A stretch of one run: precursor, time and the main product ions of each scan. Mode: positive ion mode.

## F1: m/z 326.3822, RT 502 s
186.224 = 100 / 326.382 = 95 / 184.208 = 14 / 187.226 = 11

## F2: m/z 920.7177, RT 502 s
385.267 = 100 / 413.224 = 66 / 357.306 = 61 / 386.270 = 58 / 265.259 = 43 / 385.769 = 40 / 339.296 = 37 / 415.221 = 23 / 384.263 = 22 / 563.917 = 21 / 411.224 = 19 / 563.413 = 18 / 358.305 = 15 / 414.230 = 15 / 386.767 = 13 / 564.412 = 12 / 387.204 = 12 / 387.270 = 10 / 247.238 = 9 / 384.762 = 9 / 769.523 = 8 / 564.919 = 7

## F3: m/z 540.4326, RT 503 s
340.327 = 100 / 283.268 = 49 / 341.330 = 29 / 123.116 = 28 / 102.091 = 18 / 284.272 = 11 / 184.068 = 6 / 340.272 = 5 / 366.347 = 5 / 135.082 = 5

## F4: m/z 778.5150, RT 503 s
184.076 = 100 / 339.294 = 48 / 399.187 = 19 / 183.042 = 16 / 185.080 = 11 / 425.270 = 10 / 422.205 = 10 / 630.441 = 10 / 363.160 = 9 / 340.292 = 9 / 704.476 = 9 / 155.014 = 8 / 455.226 = 8 / 329.076 = 8 / 274.053 = 8 / 381.198 = 7 / 397.167 = 7 / 288.063 = 7 / 382.171 = 7 / 197.963 = 7 / 401.188 = 7 / 423.177 = 7

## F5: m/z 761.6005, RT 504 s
405.303 = 100 / 379.288 = 54 / 406.306 = 27 / 184.076 = 20 / 380.291 = 13 / 377.270 = 9

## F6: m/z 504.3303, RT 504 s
375.177 = 100 / 319.113 = 37 / 376.179 = 19 / 432.244 = 14 / 263.047 = 13 / 431.246 = 11 / 320.111 = 11 / 120.083 = 9 / 264.055 = 5

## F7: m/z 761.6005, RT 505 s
405.302 = 100 / 184.076 = 58 / 379.287 = 45 / 406.307 = 29 / 377.271 = 10 / 380.293 = 10 / 169.029 = 6 / 113.001 = 5

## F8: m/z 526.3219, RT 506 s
184.075 = 100 / 341.311 = 26 / 185.078 = 12 / 342.312 = 12 / 155.014 = 7 / 95.087 = 5 / 125.000 = 5 / 104.105 = 5 / 173.021 = 5 / 251.234 = 4

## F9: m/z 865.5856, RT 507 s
509.283 = 100 / 510.288 = 29 / 184.081 = 11 / 379.287 = 9 / 511.290 = 8 / 380.289 = 4

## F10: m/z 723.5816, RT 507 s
379.287 = 100 / 184.078 = 31 / 380.291 = 18 / 367.288 = 18 / 377.271 = 15 / 378.278 = 8 / 185.081 = 5 / 368.292 = 4

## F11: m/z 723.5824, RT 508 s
379.287 = 100 / 367.291 = 55 / 184.077 = 50 / 380.287 = 23 / 377.270 = 21 / 185.076 = 8 / 361.283 = 7 / 381.294 = 6 / 337.278 = 5 / 368.295 = 5 / 369.311 = 5 / 378.275 = 4

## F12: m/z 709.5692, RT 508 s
379.286 = 100 / 353.271 = 40 / 184.074 = 24 / 377.274 = 19 / 351.254 = 18 / 380.288 = 16 / 265.252 = 8 / 185.079 = 8 / 378.270 = 8 / 350.304 = 7 / 354.281 = 6

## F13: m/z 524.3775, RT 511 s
184.075 = 100 / 104.108 = 15 / 341.309 = 15 / 125.002 = 9 / 524.376 = 7 / 155.008 = 5 / 98.984 = 4 / 185.078 = 4 / 506.358 = 4 / 86.092 = 4

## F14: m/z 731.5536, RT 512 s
377.272 = 100 / 379.287 = 67 / 378.276 = 17 / 380.292 = 7

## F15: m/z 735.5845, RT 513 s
379.287 = 100 / 377.272 = 55 / 380.290 = 23 / 378.274 = 16

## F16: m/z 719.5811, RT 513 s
184.075 = 100 / 377.272 = 36 / 379.285 = 24 / 367.287 = 23 / 185.081 = 10 / 378.272 = 7

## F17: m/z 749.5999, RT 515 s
379.288 = 100 / 393.303 = 71 / 377.272 = 61 / 380.291 = 23 / 394.305 = 20 / 378.273 = 16 / 184.076 = 8 / 392.318 = 6

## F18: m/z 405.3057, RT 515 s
120.084 = 100 / 103.055 = 26 / 166.091 = 16 / 172.125 = 10 / 149.063 = 10 / 121.087 = 7 / 131.058 = 7 / 116.065 = 7 / 164.147 = 7 / 129.074 = 6 / 315.276 = 6 / 133.105 = 6 / 225.044 = 6 / 125.136 = 6 / 166.986 = 5

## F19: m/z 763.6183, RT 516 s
184.075 = 100 / 393.304 = 62 / 405.299 = 37 / 394.299 = 25 / 392.319 = 24 / 406.311 = 19 / 337.282 = 9 / 407.274 = 8 / 377.271 = 8 / 379.261 = 8 / 378.274 = 7 / 185.080 = 7 / 284.305 = 7 / 405.264 = 7 / 353.317 = 6 / 407.320 = 6 / 339.297 = 5 / 405.224 = 5 / 438.306 = 5 / 113.004 = 5 / 151.163 = 5 / 364.170 = 5

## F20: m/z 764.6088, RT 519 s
250.182 = 100 / 236.167 = 50 / 221.178 = 29 / 266.177 = 25 / 184.076 = 20 / 206.156 = 18 / 251.185 = 16 / 408.313 = 12 / 150.092 = 8 / 248.166 = 8 / 222.183 = 8 / 406.300 = 8 / 178.122 = 8 / 220.170 = 7 / 237.172 = 7 / 267.182 = 6 / 362.309 = 6 / 192.141 = 5 / 393.303 = 4 / 166.088 = 4 / 164.108 = 4

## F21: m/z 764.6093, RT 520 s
393.300 = 100 / 250.180 = 82 / 236.163 = 51 / 184.074 = 38 / 221.177 = 34 / 266.173 = 29 / 394.306 = 21 / 251.183 = 20 / 408.309 = 11 / 206.154 = 11 / 362.308 = 10 / 406.294 = 10 / 222.182 = 9 / 185.078 = 7 / 150.092 = 6 / 220.168 = 6 / 237.173 = 6 / 248.163 = 6 / 164.108 = 6 / 178.123 = 5 / 395.305 = 5 / 192.134 = 4

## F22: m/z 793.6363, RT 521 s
184.075 = 100 / 605.553 = 15 / 183.045 = 12 / 438.306 = 12 / 372.296 = 9 / 185.085 = 8 / 439.302 = 8 / 464.312 = 8 / 133.105 = 7 / 339.292 = 7 / 216.061 = 7 / 652.537 = 7 / 175.157 = 7 / 425.177 = 6 / 198.053 = 6 / 378.262 = 6 / 126.003 = 6 / 127.020 = 6 / 337.275 = 6 / 167.032 = 5 / 342.173 = 5 / 343.242 = 5

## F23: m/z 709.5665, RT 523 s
379.287 = 100 / 353.270 = 55 / 377.271 = 53 / 380.291 = 28 / 351.254 = 17 / 378.274 = 12 / 354.275 = 11 / 184.074 = 10 / 352.260 = 6 / 381.294 = 5

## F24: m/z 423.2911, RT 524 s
98.985 = 100 / 155.012 = 52 / 173.132 = 11 / 85.029 = 10 / 83.925 = 8 / 119.086 = 8 / 270.070 = 7 / 184.128 = 7 / 93.068 = 7 / 149.130 = 7 / 351.235 = 7 / 136.980 = 6 / 209.137 = 6 / 83.090 = 6 / 183.119 = 6 / 225.122 = 6 / 421.312 = 6 / 160.120 = 6 / 91.051 = 6 / 206.958 = 6 / 208.135 = 5 / 133.104 = 5

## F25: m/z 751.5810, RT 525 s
184.075 = 100 / 379.287 = 46 / 393.304 = 44 / 395.281 = 30 / 377.273 = 24 / 378.273 = 21 / 394.303 = 14 / 339.289 = 8 / 421.310 = 7 / 250.182 = 7 / 367.291 = 6 / 380.279 = 6 / 395.235 = 6 / 183.040 = 5 / 362.259 = 5 / 132.095 = 5 / 337.276 = 5 / 396.318 = 5 / 263.077 = 5 / 577.517 = 5 / 217.114 = 5 / 306.184 = 5

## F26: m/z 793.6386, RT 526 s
250.181 = 100 / 236.163 = 51 / 266.176 = 43 / 221.178 = 36 / 206.154 = 18 / 251.181 = 15 / 220.170 = 13 / 184.077 = 12 / 222.181 = 11 / 192.137 = 10 / 178.124 = 10 / 362.309 = 10 / 248.164 = 6 / 438.307 = 6 / 122.059 = 6 / 339.296 = 6 / 237.169 = 5 / 294.173 = 5 / 108.045 = 5 / 267.175 = 5 / 408.313 = 5 / 152.071 = 5

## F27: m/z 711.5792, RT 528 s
353.269 = 100 / 381.299 = 65 / 351.253 = 34 / 354.272 = 20 / 184.075 = 18 / 379.284 = 17 / 382.304 = 12 / 355.275 = 6 / 380.290 = 5 / 352.253 = 4

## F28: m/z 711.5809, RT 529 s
353.268 = 100 / 351.254 = 46 / 381.302 = 46 / 379.285 = 34 / 354.275 = 21 / 184.074 = 19 / 380.286 = 11 / 382.305 = 10 / 352.257 = 10 / 378.271 = 5

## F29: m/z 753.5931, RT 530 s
395.279 = 100 / 184.075 = 57 / 379.282 = 32 / 396.284 = 30 / 421.296 = 27 / 377.266 = 8 / 337.276 = 8 / 378.272 = 8 / 380.293 = 8 / 393.300 = 7 / 422.291 = 7 / 381.300 = 5 / 341.319 = 5 / 397.290 = 4

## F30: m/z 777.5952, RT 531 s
421.301 = 100 / 184.076 = 68 / 377.270 = 32 / 422.303 = 16 / 379.286 = 10 / 339.292 = 7 / 183.042 = 7 / 380.289 = 6 / 421.207 = 6 / 363.163 = 6 / 337.279 = 6 / 423.310 = 5 / 407.311 = 5 / 378.279 = 5 / 418.336 = 4 / 217.014 = 4

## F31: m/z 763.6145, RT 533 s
407.318 = 100 / 379.286 = 83 / 377.271 = 50 / 408.321 = 29 / 381.302 = 27 / 380.290 = 21 / 378.274 = 16 / 184.074 = 15

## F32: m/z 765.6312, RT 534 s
407.318 = 100 / 381.303 = 82 / 408.321 = 26 / 379.285 = 19 / 382.305 = 17 / 184.075 = 12 / 409.324 = 6 / 377.270 = 5 / 380.291 = 4

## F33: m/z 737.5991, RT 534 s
381.301 = 100 / 379.285 = 27 / 382.306 = 18 / 377.269 = 18 / 380.290 = 6 / 378.274 = 4

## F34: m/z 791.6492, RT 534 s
184.075 = 100 / 407.320 = 48 / 185.078 = 17 / 216.066 = 13 / 433.303 = 11 / 337.277 = 7 / 438.304 = 6 / 198.056 = 6 / 339.291 = 6 / 431.255 = 5 / 437.303 = 5 / 408.317 = 5 / 603.552 = 4

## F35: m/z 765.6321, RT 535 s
381.303 = 100 / 407.320 = 75 / 184.075 = 43 / 408.323 = 25 / 382.306 = 20 / 379.290 = 11 / 380.291 = 8 / 383.317 = 7 / 405.295 = 5 / 361.280 = 4

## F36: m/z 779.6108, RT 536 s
421.298 = 100 / 422.304 = 26 / 184.077 = 19 / 423.347 = 18 / 381.302 = 15 / 197.966 = 9 / 379.284 = 4

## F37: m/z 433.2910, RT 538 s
216.139 = 100 / 188.110 = 53 / 375.207 = 43 / 203.120 = 38 / 231.150 = 30 / 433.289 = 22 / 217.143 = 19 / 377.232 = 19 / 214.129 = 19 / 376.210 = 12 / 171.106 = 12 / 189.114 = 12 / 372.199 = 10 / 202.121 = 10 / 418.258 = 10 / 349.212 = 9 / 417.260 = 9 / 416.260 = 8 / 311.302 = 8 / 389.228 = 8 / 187.099 = 8 / 333.166 = 8

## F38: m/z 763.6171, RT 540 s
407.318 = 100 / 377.271 = 42 / 379.285 = 40 / 408.322 = 25 / 184.075 = 18 / 380.289 = 10 / 378.272 = 8 / 381.303 = 7

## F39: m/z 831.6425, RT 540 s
447.315 = 100 / 448.318 = 22 / 184.077 = 21 / 479.271 = 10 / 447.260 = 9 / 475.290 = 6 / 258.113 = 6 / 445.284 = 6 / 480.279 = 5 / 407.337 = 5

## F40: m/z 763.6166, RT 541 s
407.320 = 100 / 377.271 = 41 / 379.287 = 37 / 184.076 = 25 / 408.322 = 24 / 378.276 = 12 / 380.288 = 9 / 381.302 = 5

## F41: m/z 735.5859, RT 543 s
379.288 = 100 / 377.273 = 58 / 380.290 = 23 / 378.277 = 18 / 381.309 = 9 / 184.081 = 4

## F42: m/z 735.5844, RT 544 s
379.290 = 100 / 377.274 = 82 / 380.295 = 33 / 378.277 = 32 / 184.080 = 8 / 381.302 = 7

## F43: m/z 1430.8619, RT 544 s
407.171 = 100 / 408.175 = 28 / 204.088 = 27 / 520.505 = 18 / 690.250 = 16 / 366.144 = 11 / 538.513 = 10 / 528.202 = 8 / 407.222 = 8 / 569.229 = 8 / 1024.697 = 8 / 845.651 = 7 / 409.178 = 6 / 1024.664 = 6 / 862.638 = 5 / 1025.708 = 5 / 205.092 = 5

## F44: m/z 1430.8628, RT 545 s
407.174 = 100 / 204.091 = 40 / 538.535 = 18 / 520.521 = 15 / 408.174 = 14 / 1024.690 = 12 / 539.544 = 7 / 893.326 = 7 / 690.263 = 6 / 366.149 = 5 / 844.626 = 5 / 205.092 = 5 / 377.267 = 4 / 1008.717 = 4 / 1025.715 = 4

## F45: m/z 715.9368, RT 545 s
184.074 = 100 / 204.089 = 48 / 363.294 = 22 / 186.079 = 18 / 407.171 = 7 / 377.264 = 6 / 520.519 = 6 / 438.301 = 6 / 538.537 = 6 / 205.091 = 5 / 185.079 = 4 / 713.501 = 4 / 381.311 = 4

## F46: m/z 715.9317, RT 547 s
184.077 = 100 / 363.294 = 35 / 204.086 = 30 / 358.311 = 29 / 186.078 = 20 / 364.303 = 10 / 377.271 = 10 / 379.296 = 8 / 185.076 = 7 / 378.277 = 5 / 410.263 = 5 / 184.041 = 5 / 353.277 = 5 / 181.092 = 5 / 260.976 = 5 / 187.069 = 5 / 144.067 = 5 / 126.060 = 5 / 502.499 = 5 / 172.103 = 4 / 204.053 = 4 / 205.093 = 4

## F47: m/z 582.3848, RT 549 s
397.376 = 100 / 98.984 = 21 / 173.023 = 21 / 398.384 = 17 / 155.012 = 17 / 88.040 = 16 / 410.365 = 14 / 106.052 = 10 / 95.085 = 9 / 364.376 = 7 / 169.031 = 6 / 397.325 = 5 / 207.123 = 5 / 81.073 = 5 / 220.037 = 5 / 236.938 = 5 / 171.118 = 4 / 109.101 = 4 / 132.103 = 4 / 119.087 = 4 / 339.223 = 4 / 399.387 = 4

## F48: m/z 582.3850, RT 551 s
397.375 = 100 / 155.013 = 22 / 173.026 = 18 / 398.372 = 16 / 410.378 = 11 / 98.984 = 9 / 109.103 = 6 / 123.115 = 5

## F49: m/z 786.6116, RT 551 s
184.076 = 100 / 480.352 = 18 / 337.280 = 10 / 481.352 = 6 / 104.108 = 5

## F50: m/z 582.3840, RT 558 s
299.143 = 100 / 397.373 = 32 / 286.135 = 29 / 300.147 = 13 / 398.378 = 11 / 269.106 = 9 / 410.364 = 8 / 155.013 = 7 / 271.148 = 5 / 213.103 = 4 / 287.134 = 4 / 271.111 = 4

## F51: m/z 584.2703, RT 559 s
299.141 = 100 / 286.135 = 33 / 300.144 = 17 / 397.371 = 16 / 227.122 = 8 / 287.135 = 8 / 398.378 = 5 / 269.108 = 5 / 271.109 = 5

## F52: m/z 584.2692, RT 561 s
299.142 = 100 / 397.374 = 56 / 398.370 = 23 / 300.146 = 22 / 173.024 = 20 / 286.133 = 18 / 297.124 = 17 / 271.106 = 12 / 98.986 = 10 / 264.954 = 9 / 475.993 = 8 / 411.356 = 8 / 410.371 = 8 / 523.229 = 8 / 125.093 = 7 / 211.086 = 7 / 88.036 = 7 / 227.113 = 6 / 239.125 = 6 / 299.070 = 6 / 125.132 = 6 / 240.045 = 6

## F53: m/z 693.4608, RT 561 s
693.455 = 100 / 437.219 = 31 / 505.355 = 25 / 484.371 = 14 / 506.359 = 12 / 184.076 = 12 / 190.116 = 9 / 367.321 = 8 / 438.214 = 8 / 287.186 = 8 / 97.096 = 7 / 135.082 = 7 / 227.127 = 6 / 198.110 = 6 / 247.059 = 6 / 313.267 = 6 / 211.103 = 6 / 441.396 = 6 / 397.217 = 6 / 125.097 = 6 / 207.138 = 6 / 109.103 = 6

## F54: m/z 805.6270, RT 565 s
449.330 = 100 / 450.331 = 30 / 377.269 = 19 / 451.332 = 7 / 379.280 = 7 / 480.345 = 6 / 378.282 = 5

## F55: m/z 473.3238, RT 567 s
361.196 = 100 / 305.133 = 95 / 249.070 = 63 / 362.201 = 24 / 306.137 = 19 / 250.073 = 10 / 417.259 = 8 / 173.038 = 5

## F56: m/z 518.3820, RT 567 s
361.197 = 100 / 305.133 = 34 / 417.262 = 30 / 362.201 = 19 / 418.265 = 12 / 249.070 = 8 / 473.322 = 5 / 306.136 = 5

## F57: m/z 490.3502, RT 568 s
361.196 = 100 / 305.134 = 45 / 417.259 = 28 / 362.200 = 27 / 249.070 = 18 / 306.136 = 9 / 418.263 = 7 / 473.321 = 6

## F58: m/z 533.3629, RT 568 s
361.195 = 100 / 305.133 = 40 / 362.201 = 28 / 417.259 = 27 / 495.300 = 11 / 418.263 = 10 / 306.137 = 7 / 473.321 = 7 / 249.073 = 7

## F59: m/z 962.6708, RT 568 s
473.323 = 100 / 474.325 = 34 / 417.260 = 16 / 495.309 = 8 / 475.329 = 6 / 418.262 = 5 / 473.249 = 4

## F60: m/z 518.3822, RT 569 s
361.197 = 100 / 417.260 = 35 / 305.135 = 34 / 362.201 = 19 / 473.322 = 9 / 418.265 = 9 / 249.071 = 8

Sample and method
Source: Mus musculus
Mass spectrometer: maXis
Sample: material: stomach; method: C18 reverse phase, ESI positive, maXis Impact HD; background: antibiotic treated (ampicillin, vancomycin, neomycin, metronidazole); extract: methanol-water (7:3); health: healthy; treatment: vehicle gavage
Project: Antibiotic Mice All Tissue
